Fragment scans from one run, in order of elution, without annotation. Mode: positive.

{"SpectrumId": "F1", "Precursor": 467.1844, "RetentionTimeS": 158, "peaks": {"207.055": 3, "349.186": 4, "407.189": 17, "408.186": 5, "409.185": 4, "465.195": 100, "467.183": 53}}

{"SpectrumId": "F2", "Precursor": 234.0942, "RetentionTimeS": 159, "peaks": {"84.941": 8, "105.073": 10, "143.057": 10, "148.060": 9, "161.066": 43, "164.028": 9, "168.054": 8, "183.076": 8, "187.029": 11, "205.092": 31, "205.154": 11, "220.053": 8, "228.086": 8, "234.094": 100}}

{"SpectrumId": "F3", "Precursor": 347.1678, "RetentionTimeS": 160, "peaks": {"130.105": 4, "134.052": 4, "187.141": 7, "239.109": 5, "253.138": 4, "260.050": 5, "261.849": 6, "290.167": 5, "294.073": 4, "302.117": 5, "314.972": 4, "325.229": 4, "345.146": 8, "347.167": 100}}

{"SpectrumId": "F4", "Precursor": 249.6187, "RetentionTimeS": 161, "peaks": {"139.052": 16, "145.016": 22, "161.064": 27, "163.027": 25, "183.079": 25, "189.044": 25, "196.087": 7, "205.091": 43, "207.053": 37, "208.060": 8, "218.097": 8, "225.064": 7, "227.104": 100, "233.068": 44}}

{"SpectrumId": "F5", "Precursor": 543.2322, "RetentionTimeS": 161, "peaks": {"145.018": 3, "189.045": 6, "207.053": 10, "233.069": 11, "249.119": 4, "251.082": 11, "277.095": 12, "303.115": 3, "453.197": 6, "497.226": 100, "498.231": 14, "541.208": 4, "541.284": 9}}

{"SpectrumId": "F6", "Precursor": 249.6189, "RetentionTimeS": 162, "peaks": {"139.056": 9, "145.017": 14, "148.057": 4, "161.064": 24, "163.028": 27, "174.072": 9, "181.038": 7, "183.078": 33, "189.044": 17, "196.087": 8, "205.091": 29, "207.053": 40, "227.105": 100, "233.070": 26}}

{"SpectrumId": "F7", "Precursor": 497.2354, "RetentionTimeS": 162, "peaks": {"149.042": 1, "163.026": 1, "219.103": 1, "233.041": 1, "249.063": 1, "249.127": 1, "268.092": 1, "312.258": 1, "410.153": 1, "434.765": 1, "490.758": 1, "495.153": 1, "495.245": 10, "497.235": 100}}

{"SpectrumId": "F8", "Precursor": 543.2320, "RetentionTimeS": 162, "peaks": {"163.029": 3, "189.043": 7, "207.056": 8, "233.068": 11, "251.079": 10, "277.094": 12, "303.113": 6, "409.174": 4, "453.205": 4, "497.227": 100, "498.232": 21, "499.230": 4, "541.287": 3, "543.236": 5}}

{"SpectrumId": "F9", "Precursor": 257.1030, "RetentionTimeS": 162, "peaks": {"89.059": 8, "138.035": 19, "147.038": 88, "160.042": 9, "160.990": 11, "179.001": 25, "204.072": 14, "205.017": 33, "231.032": 11, "235.092": 12, "239.148": 9, "248.034": 9, "249.040": 15, "257.105": 100}}

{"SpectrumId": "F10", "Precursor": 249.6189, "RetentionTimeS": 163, "peaks": {"89.061": 7, "139.052": 11, "145.018": 16, "161.065": 38, "163.029": 20, "174.073": 9, "181.037": 6, "183.079": 34, "189.043": 26, "196.087": 7, "205.092": 43, "207.054": 48, "227.104": 100, "233.069": 44}}

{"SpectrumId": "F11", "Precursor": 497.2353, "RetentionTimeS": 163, "peaks": {"437.235": 11, "495.242": 100, "497.237": 26}}

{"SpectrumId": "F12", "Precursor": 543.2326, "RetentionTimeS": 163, "peaks": {"207.056": 9, "233.069": 13, "251.082": 7, "277.094": 13, "278.097": 5, "303.113": 6, "321.123": 4, "365.144": 5, "453.202": 10, "497.226": 100, "498.229": 22, "499.229": 6, "523.267": 5, "541.278": 9}}

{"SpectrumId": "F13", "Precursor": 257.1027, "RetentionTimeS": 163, "peaks": {"138.032": 22, "139.053": 15, "145.019": 19, "147.039": 34, "160.045": 30, "161.066": 32, "174.072": 20, "181.059": 13, "182.057": 19, "183.076": 14, "205.091": 26, "218.096": 16, "251.078": 16, "257.104": 100}}

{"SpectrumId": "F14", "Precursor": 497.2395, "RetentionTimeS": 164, "peaks": {"437.237": 11, "495.241": 100, "497.240": 11}}

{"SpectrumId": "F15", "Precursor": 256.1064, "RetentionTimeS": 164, "peaks": {"89.061": 6, "152.057": 6, "159.049": 5, "160.046": 7, "161.065": 20, "168.055": 9, "174.073": 8, "181.062": 5, "182.060": 5, "205.090": 20, "225.090": 10, "227.106": 8, "234.092": 5, "256.107": 100}}

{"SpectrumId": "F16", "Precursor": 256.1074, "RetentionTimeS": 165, "peaks": {"139.055": 13, "145.019": 5, "146.041": 7, "161.065": 13, "163.026": 6, "168.055": 11, "177.058": 5, "181.062": 13, "183.080": 18, "205.089": 29, "207.056": 13, "227.103": 12, "228.104": 5, "256.109": 100}}

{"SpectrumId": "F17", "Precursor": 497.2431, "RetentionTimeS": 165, "peaks": {"437.236": 10, "495.241": 100, "497.239": 7}}

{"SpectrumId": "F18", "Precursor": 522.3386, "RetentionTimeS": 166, "peaks": {"89.060": 44, "133.086": 44, "177.112": 21, "221.138": 7, "265.164": 5, "309.190": 3, "503.307": 100, "504.310": 23, "505.312": 5, "520.333": 87, "522.339": 5}}

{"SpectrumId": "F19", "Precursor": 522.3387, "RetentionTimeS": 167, "peaks": {"87.044": 3, "89.060": 52, "133.086": 53, "134.089": 3, "177.112": 23, "221.138": 8, "265.164": 4, "271.131": 10, "309.190": 3, "503.306": 100, "504.310": 23, "505.313": 6, "520.333": 95, "522.337": 5}}

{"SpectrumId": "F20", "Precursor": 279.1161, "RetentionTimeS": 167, "peaks": {"89.061": 37, "120.081": 82, "138.031": 47, "147.038": 63, "160.046": 42, "182.059": 55, "183.060": 24, "204.070": 41, "205.015": 58, "235.088": 29, "248.023": 21, "249.041": 42, "257.099": 27, "279.118": 100}}

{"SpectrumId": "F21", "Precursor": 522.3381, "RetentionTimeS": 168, "peaks": {"89.060": 44, "133.086": 46, "177.112": 22, "221.138": 8, "265.164": 5, "271.130": 6, "309.190": 3, "503.306": 100, "504.310": 21, "505.311": 5, "520.333": 87, "522.338": 5}}

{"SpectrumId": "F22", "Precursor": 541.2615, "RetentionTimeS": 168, "peaks": {"481.261": 13, "539.268": 100, "541.262": 40}}

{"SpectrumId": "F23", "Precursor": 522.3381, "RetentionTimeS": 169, "peaks": {"87.044": 3, "89.060": 41, "133.086": 42, "177.112": 20, "221.137": 8, "265.164": 4, "309.191": 3, "459.281": 4, "503.306": 100, "504.309": 22, "505.312": 5, "520.333": 92, "522.337": 5}}

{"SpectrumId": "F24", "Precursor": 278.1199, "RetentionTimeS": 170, "peaks": {"146.047": 19, "147.038": 10, "155.046": 10, "159.053": 9, "161.064": 14, "177.043": 11, "181.063": 9, "183.076": 10, "189.043": 8, "205.091": 10, "207.060": 9, "249.116": 19, "251.082": 8, "278.121": 100}}

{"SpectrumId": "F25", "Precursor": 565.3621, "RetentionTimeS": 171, "peaks": {"87.044": 3, "89.060": 40, "133.086": 44, "177.112": 20, "221.138": 7, "265.164": 4, "293.144": 4, "309.190": 4, "547.332": 100, "548.336": 26, "549.337": 6, "565.362": 43}}

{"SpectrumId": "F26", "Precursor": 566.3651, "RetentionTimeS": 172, "peaks": {"89.060": 30, "133.086": 32, "177.112": 15, "221.138": 5, "265.164": 3, "293.144": 5, "547.333": 69, "548.336": 18, "549.338": 4, "564.359": 100, "566.365": 6}}

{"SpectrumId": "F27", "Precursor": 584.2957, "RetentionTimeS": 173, "peaks": {"525.289": 47, "526.294": 10, "584.299": 100}}

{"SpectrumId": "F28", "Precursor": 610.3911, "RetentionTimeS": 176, "peaks": {"89.060": 23, "133.086": 24, "177.111": 10, "221.138": 4, "591.359": 46, "592.362": 14, "608.386": 100, "610.390": 7}}

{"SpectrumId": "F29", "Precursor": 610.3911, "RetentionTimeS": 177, "peaks": {"89.060": 27, "133.086": 28, "177.112": 13, "221.138": 4, "591.359": 47, "592.361": 13, "608.385": 100, "610.390": 7}}

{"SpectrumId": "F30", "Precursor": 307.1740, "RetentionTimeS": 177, "peaks": {"89.060": 100, "90.062": 8, "133.085": 48, "144.075": 49, "166.091": 41, "167.087": 13, "175.053": 9, "177.113": 18, "188.103": 25, "193.064": 12, "210.117": 20, "217.099": 7, "219.081": 10, "283.178": 10}}

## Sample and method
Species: Homo sapiens
Acquired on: maXis
Study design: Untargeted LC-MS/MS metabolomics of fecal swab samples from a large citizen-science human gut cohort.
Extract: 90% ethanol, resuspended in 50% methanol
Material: feces
Title: AmericanGut3K dataset
Accession: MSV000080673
